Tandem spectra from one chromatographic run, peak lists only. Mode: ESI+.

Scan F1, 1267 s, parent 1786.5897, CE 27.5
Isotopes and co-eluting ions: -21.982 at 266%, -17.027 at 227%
203.1813 (21), 265.2545 (15), 339.2890 (14), 577.5204 (65), 578.5237 (26), 579.5426 (21), 601.5268 (19), 603.5367 (100), 604.5403 (22), 605.5520 (63), 625.5239 (14), 627.5428 (28), 836.0710 (15), 1776.2512 (17)

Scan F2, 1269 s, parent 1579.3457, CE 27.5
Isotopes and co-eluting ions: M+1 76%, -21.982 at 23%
149.1673 (4), 218.3302 (5), 577.5193 (11), 578.5268 (6), 599.5021 (16), 600.5080 (13), 603.5405 (8), 604.5471 (7), 625.5222 (14), 779.4847 (8), 881.7587 (100), 882.7622 (78), 1272.0460 (8)

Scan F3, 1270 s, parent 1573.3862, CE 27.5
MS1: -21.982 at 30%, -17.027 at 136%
265.2533 (20), 287.0599 (18), 290.0444 (14), 340.7702 (15), 424.9662 (17), 520.9412 (15), 536.4399 (16), 577.5225 (100), 577.6085 (23), 603.5417 (49), 992.1504 (17), 1007.5215 (24), 1070.3330 (19), 1365.2330 (19)

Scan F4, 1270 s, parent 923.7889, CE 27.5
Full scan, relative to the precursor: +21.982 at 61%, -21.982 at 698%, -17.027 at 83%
91.9504 (100), 95.0862 (29), 169.9937 (28), 206.9569 (27), 240.9430 (22), 350.1819 (27), 357.9602 (30), 421.4530 (30), 718.8863 (34), 855.7374 (100), 923.7851 (93)

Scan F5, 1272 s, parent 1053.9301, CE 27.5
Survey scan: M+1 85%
86.0968 (8), 91.9492 (8), 184.0739 (100)

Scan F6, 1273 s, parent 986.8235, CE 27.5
91.9493 (100), 105.9134 (24), 113.0554 (27), 344.0296 (30), 509.0932 (31), 619.0989 (31)

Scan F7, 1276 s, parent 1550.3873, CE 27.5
175.8505 (21), 275.1208 (30), 355.0809 (28), 577.5217 (100), 578.5292 (39), 603.5428 (53)

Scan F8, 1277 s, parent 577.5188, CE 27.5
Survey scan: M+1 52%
57.0704 (74), 67.0546 (36), 69.0702 (51), 71.0859 (64), 81.0702 (69), 83.0857 (66), 85.1015 (38), 95.0858 (100), 97.1017 (43), 109.1016 (58), 121.1016 (28), 123.1173 (23), 135.1170 (25), 577.5137 (57)

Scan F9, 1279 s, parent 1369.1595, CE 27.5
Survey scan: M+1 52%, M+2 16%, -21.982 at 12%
327.2302 (94), 328.2335 (27), 369.3518 (6), 370.3560 (6), 695.5759 (99), 696.5792 (100)

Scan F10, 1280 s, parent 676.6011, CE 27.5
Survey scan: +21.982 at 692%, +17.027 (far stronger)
70.9692 (38), 81.0702 (100), 91.9482 (86), 91.9543 (77), 93.8828 (38), 95.0860 (47), 107.0862 (48), 133.1013 (45), 147.0747 (39), 460.7872 (41), 470.6827 (46), 535.5801 (60), 609.9991 (51), 676.6025 (97)

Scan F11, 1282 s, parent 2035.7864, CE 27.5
147.1173 (10), 149.1332 (4), 161.1331 (10), 175.1488 (5), 233.2268 (4), 243.2112 (6), 259.2427 (5), 369.3526 (100), 370.3562 (13)

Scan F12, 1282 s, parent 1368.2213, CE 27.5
327.2303 (59), 369.3529 (7), 370.3560 (6), 695.5762 (100)

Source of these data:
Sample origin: Mus musculus
MS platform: Thermo Q Exactive Orbitrap
Material: blood plasma
Medium: high-fat diet
Treatment: dimethyl fumarate
This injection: sample source: Plasma; diet: HFD; chromatography: Reversed phase; Thermo Acclaim C30 (150 x 2.1mm,3um)
Dataset: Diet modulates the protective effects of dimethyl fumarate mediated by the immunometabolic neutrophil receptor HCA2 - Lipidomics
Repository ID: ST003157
